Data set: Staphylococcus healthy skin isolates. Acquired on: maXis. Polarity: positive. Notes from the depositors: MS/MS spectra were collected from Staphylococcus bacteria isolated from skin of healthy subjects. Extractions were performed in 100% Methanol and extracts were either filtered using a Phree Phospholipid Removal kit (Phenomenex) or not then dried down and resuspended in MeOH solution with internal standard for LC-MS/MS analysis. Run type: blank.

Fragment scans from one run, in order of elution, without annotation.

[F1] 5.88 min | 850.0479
strong (>30%): 808.0077
medium (5-30%): 182.9756 212.9233 227.9635 272.9423 295.3506 299.9473 308.8108 316.9807 320.8945 326.7612 332.9995 340.9070 349.9525 420.7944 444.7257 521.9734 524.0437 543.9885 561.0125 563.9615 584.2131 622.0242 630.9696 644.1000 650.8404 655.9517 656.8522 656.8922 664.2026 675.9841 677.0026 777.9713 807.7887 809.0040 847.9724

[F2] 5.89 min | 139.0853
strong (>30%): 139.0859
medium (5-30%): 121.0759

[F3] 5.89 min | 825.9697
strong (>30%): 825.9803
medium (5-30%): 197.1263 226.1044 227.9191 244.8779 245.0581 245.8937 245.9392 246.9213 268.0099 276.8456 302.0826 320.9076 339.9370 365.1420 401.1837 414.9756 449.9165 469.9212 522.2961 545.1136 561.8991 572.7495 581.9259 616.8000 627.1238 631.0162 693.9531 694.8967 717.1144 730.3511 755.6296 770.9894 780.7795 822.9412 823.0449

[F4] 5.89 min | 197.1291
strong (>30%): 197.1323
medium (5-30%): 91.0591 154.0747 169.1075 169.1257
weak (<5%): 170.1177

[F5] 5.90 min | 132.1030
strong (>30%): 86.0996 132.1017

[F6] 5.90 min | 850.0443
strong (>30%): 808.0029 850.0417
medium (5-30%): 155.9847 245.9262 246.9267 248.8072 248.9062 250.7998 266.9847 288.0024 291.1821 299.1922 324.7415 344.9399 388.9883 390.0252 431.9493 446.7270 451.9622 470.8768 471.9219 484.8970 523.9912 543.9565 554.0355 567.7913 572.9932 581.0029 583.9631 655.9623 675.9799 695.9711 807.8491 809.0067 839.1414 847.9350

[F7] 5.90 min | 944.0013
strong (>30%): 943.9889
medium (5-30%): 239.8507 282.8235 308.8625 449.3945 519.6745 527.9299 537.8465 540.7503 550.8597 592.2675 682.0471 766.8242 888.9703

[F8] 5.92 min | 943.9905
strong (>30%): 943.9817
medium (5-30%): 97.9946 322.8243 341.8354 370.8527 380.9935 386.0310 411.9108 627.2499

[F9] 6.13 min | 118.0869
strong (>30%): 118.0881

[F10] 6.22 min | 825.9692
strong (>30%): 825.9684
medium (5-30%): 171.9447 228.8812 228.9052 240.9256 245.8918 247.8894 248.9183 307.9778 308.7120 309.1188 346.9400 358.7950 447.8941 491.6983 564.9001 565.0449 571.6258 579.9590 582.9688 634.9340 675.8750 690.0103 693.9319 693.9716 695.9233 695.9689 787.9378 822.0303 823.0109
weak (<5%): 266.7692 563.9816

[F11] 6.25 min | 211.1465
strong (>30%): 211.1479
medium (5-30%): 141.1034 156.1531 167.0601 171.9831 183.1498

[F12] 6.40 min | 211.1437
strong (>30%): 211.1398
medium (5-30%): 120.0695 149.0584 183.1418

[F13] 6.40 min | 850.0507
strong (>30%): 807.9350 808.0063 850.0459
medium (5-30%): 173.9857 186.9619 248.9171 297.9314 299.9096 304.9230 310.7469 320.9298 336.2428 349.0749 357.8899 432.9468 523.9529 564.9799 604.2913 626.6636 635.9651 636.0089 656.9735 662.5127 673.0030 675.9871 695.9904 784.7477 808.9988 810.0091 847.9078
weak (<5%): 359.8707 413.2876 441.8141 676.9827 847.9532 848.0437

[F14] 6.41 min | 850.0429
strong (>30%): 807.9973 850.0525
medium (5-30%): 198.8669 228.9130 241.9555 245.9361 252.7850 297.9025 299.9116 321.0964 362.9861 380.7567 400.9508 421.0706 425.2266 431.9431 442.6640 472.9567 488.0905 509.0282 543.9681 543.9877 564.3376 564.9375 599.8654 654.8757 655.9703 656.9794 675.9774 677.0153 698.5452 807.9034 807.9368 808.9376 809.0248 810.0198

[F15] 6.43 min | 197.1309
strong (>30%): 197.1284
medium (5-30%): 80.9469 99.0582 127.0916 180.1088
weak (<5%): 114.9404

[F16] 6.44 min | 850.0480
strong (>30%): 807.9829
medium (5-30%): 173.9937 212.9225 257.9515 319.9414 340.8639 369.3032 385.2281 391.9367 431.9584 441.9776 446.9178 451.9621 458.9632 478.0258 564.8892 578.9416 583.9437 594.9561 639.2294 655.9774 675.9448 675.9854 695.9902 697.0267 726.6935 790.9946 807.8676 807.9109 808.8154 808.9979 810.7562 847.9424
weak (<5%): 270.9002

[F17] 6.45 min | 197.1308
strong (>30%): 197.1292
medium (5-30%): 98.0591 169.1216 170.1373 174.9762 180.1074
weak (<5%): 178.0497

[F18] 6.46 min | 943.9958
strong (>30%): 943.9967
medium (5-30%): 220.1241 261.1415 267.1103 297.0322 304.8399 487.8519 503.2217 544.5988 553.9153 627.7482 659.9719 749.9750 773.7180 884.4864 906.9416 941.0881
weak (<5%): 861.5463

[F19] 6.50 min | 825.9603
strong (>30%): 825.9720
medium (5-30%): 167.0258 229.9117 246.8877 252.9194 265.9073 271.8833 275.8588 284.9057 299.9269 301.9144 324.9006 337.8802 339.9193 340.8897 359.8645 368.8941 428.6803 447.9162 452.4209 470.9080 471.9027 581.9271 585.9162 626.0337 635.0172 660.7526 693.9528 695.9329 704.4903 756.8517 823.1176

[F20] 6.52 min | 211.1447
strong (>30%): 211.1470
medium (5-30%): 183.1471 184.1571 201.0727

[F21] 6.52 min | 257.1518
strong (>30%): 97.0702 103.0773 140.9078 154.9713 170.9773 171.1033 191.0466 197.1273 211.9531 233.0218 238.1537
medium (5-30%): 164.1405 179.1773 221.0047

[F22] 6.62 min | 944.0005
strong (>30%): 943.9897
medium (5-30%): 281.9160 322.2345 353.7498 359.1117 382.9147 402.8877 435.7112 457.0027 476.0072 635.7516 699.6484 746.2512 861.0231 940.7035 940.8680 941.0293
weak (<5%): 745.7573

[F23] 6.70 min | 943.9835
strong (>30%): 265.1698 314.7427 365.0028 391.9353 449.0722 456.7587 465.3296 477.1431 486.5573 486.7312 512.6757 559.2006 581.8588 620.0474 688.6301 696.9269 788.6644 909.6173
medium (5-30%): 734.4974

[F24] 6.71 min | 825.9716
strong (>30%): 825.9682
medium (5-30%): 129.0540 245.9013 256.7786 263.9086 323.7499 358.8957 384.8102 396.8687 404.9869 469.4608 469.9245 470.5338 475.1712 479.9293 550.1249 571.7489 581.9485 582.9584 583.9258 601.9347 604.5750 630.8057 693.9407 695.9482 711.9701 823.0215
weak (<5%): 529.3456

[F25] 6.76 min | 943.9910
strong (>30%): 943.9870
medium (5-30%): 232.8341 259.0678 370.2011 426.6857 540.5949 643.9675 922.0031
weak (<5%): 462.0861 829.3511

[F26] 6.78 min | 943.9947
strong (>30%): 943.9875
medium (5-30%): 101.1335 186.9004 205.0863 218.0775 262.9434 281.9388 296.8158 321.2297 391.7338 469.9090 488.9874 517.7848 517.9537 537.6567 633.5403 678.8448 691.0920 792.7092 913.9758 926.8174
weak (<5%): 525.9927 907.0508

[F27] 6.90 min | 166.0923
strong (>30%): 119.0863 124.0875 125.0834 144.0024

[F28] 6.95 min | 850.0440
strong (>30%): 808.0012
medium (5-30%): 198.8545 228.9245 246.9261 254.8383 299.1653 300.9215 309.9767 328.9695 397.2828 411.9640 418.7563 431.9675 435.9481 436.9183 453.6927 460.8524 460.9773 544.6553 563.7756 563.9585 583.9741 595.3930 622.7581 635.9621 653.7404 655.8994 656.0106 675.9819 676.0059 676.9814 807.8008 807.9019 808.9432 809.0107
weak (<5%): 488.6626

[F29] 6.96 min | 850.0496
strong (>30%): 807.9996 850.0555
medium (5-30%): 131.1740 196.8799 245.9324 253.9890 257.0073 299.9223 319.9443 324.7298 328.9693 409.9458 431.9202 431.9487 439.0463 452.9602 543.9717 546.6320 559.4552 563.8819 563.9329 564.9664 573.5995 583.9443 591.9727 604.0480 675.8918 675.9272 676.0020 692.7304 787.9862 807.8408 807.8960 808.9616 809.0183 847.9891

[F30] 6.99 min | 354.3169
strong (>30%): 331.3083 354.3209
medium (5-30%): 89.0412 203.1740 209.1097 222.0533 283.1199 295.0905 303.2743 314.3009 332.1978 332.2971 349.3096 350.3243 352.1042

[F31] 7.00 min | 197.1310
strong (>30%): 197.1295
medium (5-30%): 80.9529 86.9985 123.0462 169.1337

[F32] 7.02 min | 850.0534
strong (>30%): 807.9962 850.0444
medium (5-30%): 198.8346 236.9432 245.9428 250.9056 256.9635 291.9163 299.9171 313.8989 359.9417 379.0267 388.9728 389.9218 401.0437 458.9101 460.9916 466.6781 471.6569 471.9612 486.6615 523.9226 543.9920 557.9451 563.9921 655.8239 675.9733 694.0015 805.5403 806.5064 807.9312 808.9991 810.0264 846.5854
weak (<5%): 306.8262 759.5561

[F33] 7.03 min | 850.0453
strong (>30%): 807.9995
medium (5-30%): 245.9418 272.9253 278.9756 310.9109 359.9519 374.7782 431.9482 461.9664 472.8766 539.7574 543.9569 545.9608 563.9622 609.0359 663.9391 675.9426 675.9990 676.9680 689.3491 695.9885 747.4590 759.4894 801.6230 804.0969 806.5297 807.8761 809.0077 828.9007 846.6535 847.5713 847.9810 848.3002
weak (<5%): 203.0852 443.2283 812.8776

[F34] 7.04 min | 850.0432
strong (>30%): 807.9969
medium (5-30%): 116.0349 175.9960 204.0399 228.9160 232.9283 273.8886 304.9194 308.7700 317.9293 321.9260 339.9279 361.9661 372.9816 376.4035 379.9761 436.9386 449.9448 471.9536 477.0332 615.7936 655.3275 656.0002 675.9749 676.9847 714.7214 748.0386 787.9717 805.5514 806.0189 807.8174 807.8984 808.7284 809.9478 810.9333 850.0429

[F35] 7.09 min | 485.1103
strong (>30%): 198.8687 276.8101 346.9820 352.3540
medium (5-30%): 292.1797

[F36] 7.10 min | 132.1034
strong (>30%): 132.1028
medium (5-30%): 86.0990 87.1010 90.9067 121.9723

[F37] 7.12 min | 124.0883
strong (>30%): 124.0870
medium (5-30%): 123.0908 124.0380

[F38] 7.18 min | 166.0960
strong (>30%): 166.0956
medium (5-30%): 80.0462 80.9479 84.9637 121.0833 124.0923 138.0950

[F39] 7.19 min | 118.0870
strong (>30%): 118.0901
medium (5-30%): 117.9632 118.0621

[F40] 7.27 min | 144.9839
strong (>30%): 121.9727 144.9867
medium (5-30%): 133.9724 134.9634
